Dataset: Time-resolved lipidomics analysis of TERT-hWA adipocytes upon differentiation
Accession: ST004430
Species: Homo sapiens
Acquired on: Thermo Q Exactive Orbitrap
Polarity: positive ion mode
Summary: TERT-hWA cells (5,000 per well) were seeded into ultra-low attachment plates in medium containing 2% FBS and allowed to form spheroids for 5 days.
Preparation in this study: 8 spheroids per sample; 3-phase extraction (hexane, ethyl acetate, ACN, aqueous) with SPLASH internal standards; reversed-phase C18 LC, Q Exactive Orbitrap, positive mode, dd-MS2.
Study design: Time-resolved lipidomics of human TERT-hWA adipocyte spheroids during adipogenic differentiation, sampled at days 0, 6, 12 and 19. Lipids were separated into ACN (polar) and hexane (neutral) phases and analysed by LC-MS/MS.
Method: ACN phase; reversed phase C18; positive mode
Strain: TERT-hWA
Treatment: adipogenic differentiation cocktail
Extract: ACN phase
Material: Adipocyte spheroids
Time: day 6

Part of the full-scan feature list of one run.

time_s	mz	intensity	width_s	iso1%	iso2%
295	814.0753	8.4e4	8	-	-
295	488.3743	4.7e4	42	-	-
295	450.3794	4.5e4	80	-	-
295	320.2070	4.0e4	53	-	-
298	533.7186	1.4e5	11	62	-
298	788.6101	1.4e5	11	-	-
298	791.5605	1.4e5	8	85	-
298	373.0697	3.6e4	171	-	-
298	273.1388	3.1e4	121	-	-
298	267.1589	3.0e4	86	-	-
298	330.2640	2.5e4	19	-	-
300	744.5837	1.5e5	11	-	-
300	519.0435	1.4e5	8	82	-
300	428.8387	5.1e4	390	-	-
300	430.4092	4.5e4	88	-	-
300	364.2565	3.3e4	56	-	-
303	504.3683	1.4e5	11	-	-
303	260.1495	3.4e4	77	-	-
303	442.8270	2.8e4	29	-	-
303	404.2647	2.7e4	19	-	-
305	356.2794	1.2e5	94	-	-
305	927.5023	6.6e4	40	59	-
305	313.1622	3.2e4	69	-	-
305	298.3471	3.1e4	13	-	-
305	462.1468	2.7e4	24	-	-
308	700.5573	1.3e5	16	-	-
308	409.3128	9.6e4	13	-	-
308	377.2690	6.8e4	80	-	-
308	698.7920	5.6e4	369	-	-
308	536.1660	4.7e4	166	-	-
308	422.3039	3.1e4	56	-	-
308	332.2433	2.4e4	56	-	-
308	374.2540	2.4e4	18	-	-
311	656.5312	1.4e5	11	-	-
311	340.3940	1.1e5	27	-	-
311	399.2512	4.9e4	164	-	-
311	392.2664	4.2e4	56	-	-
311	293.1732	3.5e4	200	-	-
311	307.8569	3.3e4	142	-	-
311	271.2268	3.3e4	56	-	-
311	408.9187	2.7e4	19	-	-
311	252.1808	2.6e4	16	-	-
313	362.3631	8.7e4	85	-	-
313	360.8506	5.1e4	409	-	-
313	407.3331	4.8e4	96	-	-
313	906.5736	4.0e4	27	-	-
313	604.7903	3.2e4	72	-	-
313	464.3944	3.0e4	43	-	-
316	317.3052	1.2e5	96	-	-
316	466.3295	1.1e5	11	-	-
316	494.8298	9.7e4	440	-	-
316	379.2820	4.4e4	67	-	-
316	399.2664	4.2e4	53	-	-
316	427.8470	3.3e4	27	-	-
316	295.2267	3.0e4	80	-	-
319	612.5051	1.5e5	11	-	-
319	358.8542	1.4e5	502	-	-
319	444.3234	4.7e4	107	-	-
319	326.2538	2.9e4	22	-	-
322	496.8267	5.0e4	129	-	-
322	357.3003	4.1e4	51	-	-
322	299.1469	3.7e4	30	-	-
322	330.2280	2.8e4	51	-	-
322	340.9306	2.5e4	19	-	-
322	452.3583	2.4e4	16	-	-
324	568.4789	1.5e5	11	-	-
324	416.8129	5.5e4	427	-	-
324	691.4185	3.6e4	22	-	-
327	426.8419	1.3e5	489	-	-
327	406.3520	5.1e4	91	-	-
327	702.5363	4.2e4	113	-	-
327	514.8762	3.6e4	35	-	-
327	310.9130	3.2e4	96	-	-
330	524.4523	1.4e5	16	-	-
330	362.3266	4.6e4	99	-	-
330	744.5174	3.5e4	16	-	-
332	328.3211	1.2e5	19	-	-
332	268.1546	4.9e4	326	-	-
332	798.5904	4.8e4	27	-	-
332	339.2877	3.9e4	88	-	-
332	413.3037	3.8e4	40	-	-
332	688.7627	3.2e4	19	-	-
335	819.5171	4.9e4	35	-	-
335	495.8340	3.7e4	219	-	-
335	313.2358	2.9e4	32	-	-
338	480.4263	1.0e5	13	-	-
338	473.3223	6.0e4	94	-	-
338	406.2442	3.8e4	230	-	-
338	262.2531	3.5e4	140	-	-
338	251.1272	3.4e4	38	-	-
338	324.2746	2.7e4	19	-	-
340	261.1485	6.2e4	57	-	-
340	413.2895	5.1e4	78	-	-
340	402.8247	4.6e4	307	-	-
340	436.3027	3.9e4	46	-	-
340	524.3949	3.9e4	19	-	-
340	502.4107	3.6e4	22	-	-
340	356.3160	2.7e4	32	-	-
343	478.3531	6.4e4	78	-	-
343	292.8636	5.7e4	449	-	-
343	592.4032	5.0e4	43	-	-
343	310.3106	4.7e4	30	-	-
343	276.1808	4.5e4	30	-	-
343	481.2546	4.5e4	65	-	-
343	344.2069	2.8e4	41	-	-
346	391.2635	1.2e5	62	-	-
346	436.4000	1.0e5	16	-	-
346	405.3001	7.9e4	65	-	-
346	413.2436	6.2e4	72	-	-
346	359.2541	5.3e4	462	-	-
346	583.2955	5.0e4	51	-	-
346	360.2380	4.0e4	415	-	-
346	317.8857	3.5e4	366	-	-
346	427.2456	3.2e4	16	-	-
346	330.2281	3.1e4	22	-	-
349	472.4363	1.4e5	11	-	-
349	461.3637	1.3e5	16	-	-
349	458.4205	8.4e4	19	-	-
349	491.3488	5.4e4	40	-	-
349	418.8099	3.9e4	348	-	-
349	449.3380	3.9e4	24	-	-
349	519.3792	3.5e4	27	-	-
351	444.4047	8.0e4	19	-	-
351	298.3106	3.1e4	24	-	-
354	420.3686	1.3e5	65	-	-
354	401.3415	9.9e4	11	-	-
354	871.5615	7.5e4	46	54	-
354	604.7905	4.1e4	184	-	-
354	385.8733	3.9e4	165	-	-
354	283.1904	3.7e4	27	-	-
354	253.1427	3.1e4	24	-	-
354	295.2266	2.9e4	24	-	-
357	427.2824	5.5e4	65	-	-
357	294.8658	3.0e4	46	-	-
359	816.6413	8.0e4	11	-	-
359	1131.6173	5.6e4	13	-	-
359	484.8009	4.8e4	438	-	-
359	1103.6226	4.4e4	13	-	-
359	470.8124	4.3e4	307	-	-
359	323.1465	2.8e4	16	-	-
362	563.3701	1.1e5	59	-	-
362	523.3144	3.6e4	24	-	-
362	964.7853	3.5e4	83	-	-
362	280.2483	3.1e4	22	-	-
365	532.3920	9.4e4	57	38	-
365	518.3762	9.1e4	49	-	-
365	540.1430	6.7e4	32	-	-
365	427.8466	3.5e4	22	-	-
365	472.4884	3.4e4	35	-	-
365	294.2640	3.3e4	62	-	-
367	490.3450	1.2e5	49	-	-
367	478.4104	7.2e4	51	-	-
367	371.1012	4.7e4	67	-	-
367	506.2102	3.7e4	14	-	-
373	546.4075	1.1e5	54	-	-
373	522.3114	1.1e5	48	-	-
373	539.1459	1.0e5	30	-	-
373	496.8269	4.1e4	154	-	-
373	834.7659	4.0e4	208	-	-
373	620.7758	3.7e4	236	-	-
375	730.2455	1.0e5	19	73	-
375	376.3421	3.6e4	56	-	-
375	688.7634	2.7e4	56	-	-
378	967.5910	1.3e5	19	64	-
378	684.5628	7.2e4	11	-	-
378	990.6678	6.2e4	13	53	-
378	831.5752	5.6e4	70	-	-
378	576.8445	3.6e4	16	-	-
378	252.1811	3.1e4	67	-	-
378	262.2531	2.9e4	40	-	-
378	385.1842	2.9e4	59	-	-
381	330.2280	2.9e4	19	-	-
383	772.5488	4.4e4	56	-	-
383	482.3245	3.4e4	37	-	-
383	308.2071	3.4e4	21	-	-
386	640.5365	6.4e4	11	-	-
386	746.5333	5.4e4	19	-	-
386	832.5780	3.2e4	35	-	-
389	557.4456	3.1e4	75	-	-
389	284.2222	2.9e4	21	-	-
391	531.3112	1.4e5	11	-	-
391	537.3944	7.4e4	16	-	-
391	616.8162	6.7e4	323	-	-
394	596.5100	7.1e4	21	-	-
394	278.2693	3.2e4	96	-	-
394	332.8401	3.0e4	19	-	-
397	470.3636	1.4e5	45	34	-
397	604.4496	1.1e5	8	-	-
397	328.2483	3.5e4	45	-	-
397	257.1365	3.2e4	29	-	-
397	368.8718	3.1e4	32	-	-
397	330.3006	3.1e4	80	-	-
397	476.9060	2.6e4	35	-	-
397	283.1155	2.5e4	24	-	-
399	425.3055	1.2e5	45	27	-
399	450.3373	9.4e4	11	-	-
399	252.9974	2.9e4	48	-	-
399	777.8124	2.8e4	50	-	-
399	307.8569	2.7e4	18	-	-
399	266.1390	2.7e4	24	-	-
